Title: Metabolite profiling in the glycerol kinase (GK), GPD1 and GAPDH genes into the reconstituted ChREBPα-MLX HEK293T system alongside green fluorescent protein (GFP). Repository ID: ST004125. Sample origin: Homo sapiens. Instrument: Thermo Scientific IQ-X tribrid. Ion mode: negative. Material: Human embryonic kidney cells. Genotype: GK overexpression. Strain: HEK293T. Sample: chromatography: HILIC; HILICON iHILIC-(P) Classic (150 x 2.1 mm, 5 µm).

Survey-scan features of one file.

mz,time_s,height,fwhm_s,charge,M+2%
94.980,663,8.7e5,11,-,-
74.025,668,2.2e5,257,1,-
112.052,671,8.6e5,129,-,-
89.024,676,3.7e6,19,-,-
114.056,677,5.5e5,6,-,-
94.980,684,9.7e5,71,-,-
89.024,689,3.7e6,30,-,-
114.056,689,5.4e5,8,-,-
96.970,689,4.8e5,8,-,-
88.040,692,3.0e5,19,-,-
191.019,695,6.7e5,16,1,1
320.062,698,6.1e6,9,1,3
302.051,698,5.8e6,9,1,2
240.051,698,9.7e5,9,1,1
159.527,698,6.9e5,8,2,-
111.009,698,2.6e5,12,1,-
128.035,706,5.3e5,22,-,-
114.056,712,5.3e5,19,-,-
88.040,714,3.1e5,21,-,-
89.024,715,3.6e6,13,1,-
112.052,720,7.7e5,26,-,-
96.970,720,5.4e5,26,-,-
191.019,720,3.5e5,6,1,-
88.040,728,2.8e5,8,-,-
89.024,731,3.6e6,72,-,-
89.024,734,3.4e6,6,-,-
94.981,736,8.8e5,6,-,-
114.056,738,4.9e5,6,-,-
191.019,742,9.5e5,6,1,-
238.891,742,6.7e5,8,-,-
194.906,742,2.8e5,10,-,-
118.942,742,2.5e5,8,-,-
112.052,746,7.0e5,21,-,-
96.970,746,4.1e5,6,-,-
128.035,749,4.1e5,6,-,-
145.098,757,4.1e6,13,1,-
128.035,757,4.0e5,6,-,-
146.101,757,2.6e5,13,1,-
128.035,769,3.9e5,6,-,-
173.104,779,6.9e5,14,1,-
112.051,781,6.4e5,14,-,-
114.056,787,4.2e5,6,-,-
96.970,787,3.8e5,6,-,-
112.051,792,6.1e5,13,-,-
89.024,795,3.1e6,8,-,-
94.981,795,8.5e5,7,-,-
114.056,795,4.1e5,7,-,-
128.035,795,3.6e5,7,-,-
96.970,795,3.5e5,7,-,-
88.040,800,2.5e5,41,-,-
89.024,803,3.0e6,6,-,-
112.051,803,5.9e5,51,-,-
114.056,803,4.1e5,28,-,-
89.024,816,3.0e6,18,-,-
89.024,826,2.9e6,6,-,-
114.056,834,3.7e5,64,-,-
98.025,834,2.8e5,165,-,-
89.024,841,2.7e6,11,-,-
89.024,857,2.6e6,23,-,-
112.051,857,4.6e5,43,-,-
98.025,867,2.6e5,26,-,-
89.024,877,2.4e6,15,-,-
89.024,884,2.1e6,8,-,-
166.957,885,3.6e5,5,-,-
100.986,890,2.4e6,22,1,-
122.967,892,2.5e6,21,1,1
166.957,892,1.2e6,19,1,-
228.932,897,3.0e6,19,1,1
162.960,897,2.8e6,21,1,1
188.939,897,2.0e6,19,1,1
334.896,897,1.6e6,16,1,2
400.868,897,1.4e6,14,1,1
294.903,897,1.2e6,16,1,1
268.924,897,1.1e6,16,1,2
347.886,897,5.8e5,13,1,3
440.860,897,5.6e5,14,1,3
367.882,897,5.5e5,11,1,-
612.796,897,4.5e5,13,1,2
506.832,897,3.9e5,14,1,2
144.975,897,3.5e5,29,-,-
204.970,897,3.3e5,19,1,-
546.824,897,2.9e5,14,1,3
824.724,897,2.6e5,11,1,4
718.760,897,2.5e5,9,1,-
187.955,897,2.4e5,19,1,-
270.942,897,2.2e5,17,1,-
456.834,903,2.3e5,9,1,10
355.872,903,2.1e5,9,1,-
310.877,904,7.1e5,11,1,6
350.870,904,5.6e5,11,1,6
416.841,904,5.4e5,11,1,5
244.906,906,1.1e6,13,1,6
432.815,906,3.2e5,8,1,12
204.913,908,1.3e6,13,1,7
138.941,908,7.3e5,9,-,-
366.844,908,3.3e5,9,1,15
178.934,908,2.7e5,13,-,-
326.851,909,4.9e5,11,1,12
260.880,911,7.6e5,11,1,13
342.825,911,3.8e5,11,1,21
382.818,911,2.3e5,10,1,21
220.887,912,1.5e6,11,1,15
138.941,912,8.8e5,10,1,6
182.931,912,6.3e5,16,1,6
276.853,912,5.3e5,13,1,20
160.949,914,9.2e5,16,1,7
358.799,914,2.6e5,11,1,26
116.959,916,3.0e6,15,1,8
236.861,916,9.6e5,13,1,21
198.905,916,6.0e5,15,1,14
154.915,916,5.5e5,13,1,13
292.827,917,2.2e5,11,-,-
72.970,919,4.8e5,10,-,-
100.985,927,1.4e6,10,-,-
204.913,927,5.2e5,7,-,-
162.960,927,4.3e5,7,-,-
188.939,927,3.9e5,7,-,-
166.957,927,3.8e5,7,-,-
228.932,927,3.2e5,7,-,-
244.905,927,2.8e5,7,-,-
116.959,929,1.5e6,21,-,-
89.024,930,1.7e6,11,-,-
94.980,930,1.0e6,5,-,-
112.051,933,6.3e5,23,-,-
94.980,935,1.2e6,21,-,-
100.986,935,4.1e5,6,-,-
114.056,935,3.8e5,6,-,-
88.040,937,2.3e5,45,1,-
89.024,942,2.0e6,6,-,-
112.051,951,6.3e5,6,-,-
94.980,953,1.2e6,19,-,-
114.056,953,3.8e5,26,-,-
112.052,954,6.3e5,6,1,-
116.959,958,5.8e5,13,-,-
94.980,959,1.2e6,10,-,-
114.056,961,3.7e5,6,-,-
89.024,963,2.1e6,10,-,-
88.040,964,2.2e5,6,-,-
112.052,966,6.3e5,26,-,-
116.960,967,4.9e5,6,-,-
94.980,969,1.2e6,13,-,-
89.024,971,2.2e6,5,-,-
89.024,979,2.2e6,6,-,-
76.970,982,2.4e5,118,-,-
88.040,985,2.2e5,6,-,-
94.981,990,1.2e6,8,-,-
89.024,992,2.3e6,32,-,-
96.970,992,2.2e5,157,-,-
94.980,998,1.3e6,26,-,-
116.960,1000,4.1e5,6,-,-
112.052,1001,6.0e5,84,-,-
89.024,1005,2.2e6,6,-,-
89.024,1018,2.3e6,13,-,-
88.040,1019,2.2e5,86,-,-
94.980,1021,1.2e6,10,-,-
94.993,1023,2.3e5,144,-,-
89.024,1024,2.3e6,41,-,-
116.960,1029,4.0e5,13,-,-
94.980,1036,1.2e6,16,-,-
94.981,1039,1.2e6,6,-,-
94.980,1052,1.2e6,15,-,-
116.959,1052,3.7e5,21,-,-
89.024,1061,2.2e6,6,1,-
94.981,1061,1.2e6,6,-,-
116.960,1070,3.4e5,8,-,-
94.993,1070,2.2e5,10,-,-
89.024,1073,2.3e6,6,-,-
